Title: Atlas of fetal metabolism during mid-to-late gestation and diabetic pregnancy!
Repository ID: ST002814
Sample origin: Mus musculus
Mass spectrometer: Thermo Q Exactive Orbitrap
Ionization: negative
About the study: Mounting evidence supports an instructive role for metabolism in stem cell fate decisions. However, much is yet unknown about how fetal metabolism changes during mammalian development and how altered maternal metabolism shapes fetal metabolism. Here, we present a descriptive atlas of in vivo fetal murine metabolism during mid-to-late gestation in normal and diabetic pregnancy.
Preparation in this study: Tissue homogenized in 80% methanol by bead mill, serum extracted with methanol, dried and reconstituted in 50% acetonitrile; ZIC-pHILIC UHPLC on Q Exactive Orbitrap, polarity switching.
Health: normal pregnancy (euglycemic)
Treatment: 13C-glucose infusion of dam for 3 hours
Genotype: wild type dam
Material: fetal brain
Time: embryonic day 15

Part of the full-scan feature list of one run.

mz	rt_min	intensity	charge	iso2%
335.185	1.54	5.2e4	-	-
91.286	1.54	4.9e4	-	-
249.148	1.54	4.4e4	-	-
806.552	1.54	4.3e4	-	-
801.571	1.54	4.3e4	-	-
85.170	1.54	4.0e4	-	-
279.232	1.59	2.4e5	-	-
255.190	1.59	2.4e5	-	-
239.058	1.59	2.2e5	-	-
298.237	1.59	2.0e5	-	-
186.112	1.59	2.0e5	-	-
271.226	1.59	1.8e5	-	-
280.391	1.59	1.8e5	-	-
326.268	1.59	1.3e5	-	-
197.153	1.59	1.3e5	-	-
299.258	1.59	1.3e5	-	-
283.214	1.59	1.1e5	-	-
280.326	1.59	1.1e5	-	-
249.185	1.59	1.1e5	-	-
280.288	1.59	1.0e5	-	-
401.289	1.59	1.0e5	-	-
838.520	1.59	1.0e5	-	-
248.079	1.59	9.9e4	-	-
310.310	1.59	9.6e4	-	-
524.296	1.59	9.2e4	-	-
291.123	1.59	9.1e4	-	-
322.237	1.59	8.9e4	-	-
568.265	1.59	8.3e4	-	-
255.196	1.59	8.1e4	-	-
293.176	1.59	7.8e4	-	-
341.279	1.59	7.6e4	-	-
255.287	1.59	7.0e4	-	-
225.185	1.59	7.0e4	-	-
403.187	1.59	6.1e4	-	-
509.286	1.59	6.1e4	-	-
84.946	1.59	6.1e4	-	-
373.258	1.59	6.0e4	-	-
806.587	1.59	6.0e4	-	-
799.559	1.59	5.6e4	-	-
184.986	1.59	4.6e4	-	-
329.268	1.64	1.9e5	-	-
385.164	1.64	1.9e5	1	-
265.107	1.64	1.8e5	-	-
70.066	1.64	1.8e5	-	-
269.138	1.64	1.7e5	-	-
283.209	1.64	1.6e5	-	-
244.136	1.64	1.5e5	-	-
294.242	1.64	1.4e5	-	-
241.180	1.64	9.4e4	-	-
313.237	1.64	7.5e4	-	-
183.137	1.64	6.9e4	-	-
763.557	1.64	6.9e4	-	-
778.557	1.64	6.3e4	-	-
93.618	1.64	5.8e4	-	-
854.587	1.64	5.5e4	-	-
341.268	1.64	5.4e4	-	-
283.389	1.64	5.2e4	-	-
227.225	1.64	5.2e4	-	-
552.270	1.64	5.0e4	-	-
344.279	1.64	5.0e4	-	-
184.932	1.64	4.2e4	-	-
280.384	1.69	2.1e5	-	-
524.275	1.69	1.9e5	1	-
253.143	1.69	1.6e5	-	-
401.158	1.69	1.4e5	-	-
340.247	1.69	1.4e5	-	-
280.200	1.69	1.4e5	-	-
412.187	1.69	1.2e5	-	-
280.234	1.69	1.2e5	-	-
211.132	1.69	1.1e5	-	-
169.122	1.69	1.0e5	-	-
619.285	1.69	1.0e5	-	-
227.289	1.69	9.5e4	-	-
270.206	1.69	9.5e4	-	-
599.318	1.69	9.2e4	-	-
255.337	1.69	9.2e4	-	-
462.297	1.69	8.3e4	-	-
278.298	1.69	7.0e4	-	-
280.332	1.69	7.0e4	-	-
329.188	1.69	6.9e4	-	-
213.148	1.69	6.9e4	-	-
464.312	1.69	6.7e4	-	-
720.894	1.69	4.5e4	-	-
267.114	1.69	4.3e4	-	-
165.039	1.74	2.4e5	-	-
155.106	1.74	2.2e5	-	-
500.275	1.74	1.8e5	1	-
478.291	1.74	1.6e5	1	-
436.281	1.74	1.6e5	1	-
198.185	1.74	1.2e5	-	-
308.222	1.74	1.0e5	-	-
580.322	1.74	1.0e5	-	-
280.197	1.74	9.8e4	-	-
187.132	1.74	9.2e4	-	-
276.232	1.74	7.9e4	-	-
270.116	1.74	6.9e4	-	-
199.133	1.74	6.5e4	-	-
143.124	1.74	6.3e4	-	-
210.148	1.74	4.6e4	-	-
540.328	1.74	4.6e4	-	-
